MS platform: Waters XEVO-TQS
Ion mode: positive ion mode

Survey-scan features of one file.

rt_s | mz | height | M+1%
595 | 96.941 | 2.1e6 | -
595 | 166.627 | 2.0e6 | -
595 | 335.298 | 1.9e6 | -
597 | 268.447 | 2.8e6 | -
597 | 487.777 | 2.7e6 | -
597 | 460.557 | 2.3e6 | -
597 | 83.079 | 1.8e6 | -
597 | 389.044 | 1.7e6 | -
597 | 241.228 | 1.6e6 | -
597 | 327.800 | 1.5e6 | -
597 | 363.085 | 1.5e6 | -
599 | 334.920 | 2.3e6 | -
599 | 241.039 | 1.8e6 | -
601 | 347.774 | 2.2e6 | -
601 | 95.239 | 1.7e6 | -
601 | 362.959 | 1.6e6 | -
603 | 115.087 | 2.8e6 | -
603 | 96.059 | 2.2e6 | -
603 | 325.595 | 1.9e6 | -
603 | 389.233 | 1.4e6 | -
605 | 362.707 | 2.7e6 | -
605 | 402.023 | 2.1e6 | -
605 | 388.666 | 2.1e6 | -
605 | 240.913 | 1.7e6 | -
605 | 166.879 | 1.7e6 | -
605 | 228.059 | 1.7e6 | -
605 | 82.764 | 1.6e6 | -
605 | 94.483 | 1.5e6 | -
605 | 363.022 | 1.5e6 | -
605 | 241.102 | 1.5e6 | -
607 | 227.618 | 2.0e6 | -
607 | 166.942 | 1.9e6 | -
607 | 488.470 | 1.8e6 | -
607 | 347.585 | 1.8e6 | -
607 | 227.807 | 1.6e6 | -
607 | 346.451 | 1.6e6 | -
607 | 183.261 | 1.6e6 | -
607 | 114.331 | 1.4e6 | -
609 | 328.115 | 2.4e6 | -
609 | 115.150 | 2.4e6 | -
609 | 149.993 | 1.6e6 | -
609 | 363.274 | 1.5e6 | -
611 | 347.837 | 2.1e6 | -
611 | 114.268 | 2.1e6 | -
611 | 488.533 | 1.6e6 | -
611 | 82.890 | 1.6e6 | -
611 | 95.807 | 1.4e6 | -
613 | 488.344 | 2.0e6 | -
613 | 97.067 | 1.8e6 | -
613 | 166.690 | 1.5e6 | -
615 | 346.514 | 1.9e6 | -
615 | 402.338 | 1.8e6 | -
615 | 90.451 | 1.6e6 | -
615 | 140.542 | 1.6e6 | -
617 | 114.646 | 2.5e6 | -
617 | 327.674 | 2.4e6 | -
617 | 373.985 | 1.8e6 | -
617 | 374.174 | 1.7e6 | -
617 | 83.205 | 1.6e6 | -
617 | 278.969 | 1.6e6 | -
619 | 113.449 | 2.1e6 | -
619 | 401.771 | 2.0e6 | -
619 | 485.571 | 2.0e6 | -
619 | 401.960 | 2.0e6 | -
619 | 335.361 | 1.7e6 | -
619 | 95.680 | 1.6e6 | -
619 | 82.638 | 1.5e6 | -
621 | 172.676 | 1.6e6 | -
621 | 95.176 | 1.5e6 | -
621 | 97.193 | 1.4e6 | -
623 | 334.857 | 2.2e6 | -
623 | 327.863 | 1.8e6 | -
623 | 166.753 | 1.8e6 | -
623 | 279.032 | 1.6e6 | -
623 | 460.935 | 1.6e6 | -
625 | 409.017 | 2.3e6 | -
625 | 96.752 | 1.8e6 | -
625 | 95.743 | 1.7e6 | -
627 | 334.983 | 2.0e6 | -
627 | 240.850 | 1.9e6 | -
627 | 409.080 | 1.7e6 | -
627 | 125.231 | 1.6e6 | -
627 | 408.828 | 1.5e6 | -
627 | 278.717 | 1.5e6 | -
627 | 374.237 | 1.5e6 | -
627 | 363.211 | 1.4e6 | -
627 | 460.809 | 1.4e6 | -
627 | 374.363 | 1.3e6 | -
629 | 306.441 | 2.0e6 | -
629 | 95.996 | 1.8e6 | -
629 | 460.620 | 1.7e6 | -
629 | 362.833 | 1.7e6 | -
629 | 82.890 | 1.7e6 | -
629 | 388.666 | 1.6e6 | -
629 | 95.113 | 1.5e6 | -
629 | 228.122 | 1.3e6 | -
631 | 90.577 | 2.1e6 | -
631 | 347.711 | 1.8e6 | -
631 | 94.798 | 1.7e6 | -
631 | 240.724 | 1.6e6 | -
631 | 389.170 | 1.4e6 | -
633 | 348.215 | 2.3e6 | -
633 | 373.733 | 1.8e6 | -
633 | 241.165 | 1.8e6 | -
633 | 82.827 | 1.8e6 | -
633 | 228.059 | 1.6e6 | -
633 | 401.708 | 1.6e6 | -
635 | 327.422 | 2.3e6 | -
635 | 91.144 | 2.2e6 | -
635 | 167.005 | 1.9e6 | -
635 | 172.865 | 1.6e6 | -
635 | 373.922 | 1.6e6 | -
635 | 460.683 | 1.6e6 | -
635 | 389.233 | 1.5e6 | -
635 | 97.130 | 1.4e6 | -
637 | 487.840 | 2.7e6 | -
637 | 348.089 | 2.6e6 | -
637 | 212.181 | 1.9e6 | -
637 | 166.690 | 1.9e6 | -
637 | 363.085 | 1.7e6 | -
637 | 460.746 | 1.6e6 | -
637 | 163.792 | 1.3e6 | -
639 | 325.595 | 1.7e6 | -
639 | 166.816 | 1.6e6 | -
639 | 327.989 | 1.5e6 | -
639 | 114.331 | 1.3e6 | -
639 | 327.737 | 1.3e6 | -
641 | 348.341 | 2.7e6 | -
641 | 408.702 | 1.4e6 | -
643 | 303.416 | 2.2e6 | -
643 | 347.900 | 2.1e6 | -
643 | 334.794 | 2.1e6 | -
643 | 212.118 | 1.7e6 | -
643 | 389.296 | 1.7e6 | -
643 | 182.253 | 1.6e6 | -
643 | 95.554 | 1.4e6 | -
645 | 95.617 | 1.8e6 | -
645 | 327.800 | 1.7e6 | -
645 | 124.097 | 1.6e6 | -
645 | 362.896 | 1.5e6 | -
645 | 124.601 | 1.5e6 | -
647 | 123.908 | 2.3e6 | -
647 | 96.878 | 2.0e6 | -
647 | 96.122 | 1.8e6 | -
647 | 82.953 | 1.6e6 | -
649 | 488.155 | 2.1e6 | -
649 | 149.930 | 1.7e6 | -
649 | 401.771 | 1.6e6 | -
649 | 362.833 | 1.6e6 | -
649 | 241.039 | 1.6e6 | -
649 | 280.608 | 1.3e6 | -
649 | 211.677 | 1.2e6 | -
651 | 124.727 | 2.1e6 | -
651 | 96.941 | 1.9e6 | -
653 | 373.985 | 1.7e6 | -
653 | 389.107 | 1.2e6 | -
655 | 227.870 | 2.3e6 | -
655 | 95.933 | 2.1e6 | -
655 | 167.068 | 1.8e6 | -
655 | 183.261 | 1.8e6 | -
655 | 409.017 | 1.6e6 | -
655 | 94.735 | 1.4e6 | -
657 | 115.087 | 2.4e6 | -
657 | 82.890 | 1.7e6 | -
657 | 364.723 | 1.5e6 | -
657 | 325.595 | 1.5e6 | -
657 | 227.681 | 1.3e6 | -
659 | 408.954 | 1.7e6 | -
659 | 91.144 | 1.6e6 | -
659 | 278.906 | 1.5e6 | -
659 | 170.975 | 1.3e6 | -
661 | 408.639 | 1.7e6 | -
661 | 280.545 | 1.1e6 | -
663 | 155.160 | 1.9e6 | -
663 | 97.067 | 1.8e6 | -
663 | 114.331 | 1.8e6 | -
663 | 125.231 | 1.7e6 | -
663 | 346.451 | 1.6e6 | -
665 | 172.550 | 1.7e6 | -
665 | 280.608 | 1.3e6 | -
665 | 240.661 | 1.3e6 | -
667 | 172.802 | 1.5e6 | -
667 | 345.568 | 1.3e6 | -
667 | 232.911 | 1.3e6 | -
667 | 364.975 | 1.2e6 | -
667 | 172.991 | 1.2e6 | -
667 | 211.740 | 1.1e6 | -
667 | 364.786 | 1.1e6 | -
669 | 163.981 | 1.8e6 | -
669 | 123.845 | 1.8e6 | -
669 | 124.853 | 1.4e6 | -
669 | 402.275 | 1.3e6 | -
669 | 141.046 | 1.2e6 | -
669 | 140.605 | 1.1e6 | -
671 | 115.213 | 2.0e6 | -
671 | 172.613 | 1.6e6 | -
671 | 140.920 | 1.4e6 | -
671 | 96.815 | 1.3e6 | -
671 | 82.638 | 1.2e6 | -
671 | 408.513 | 1.1e6 | -
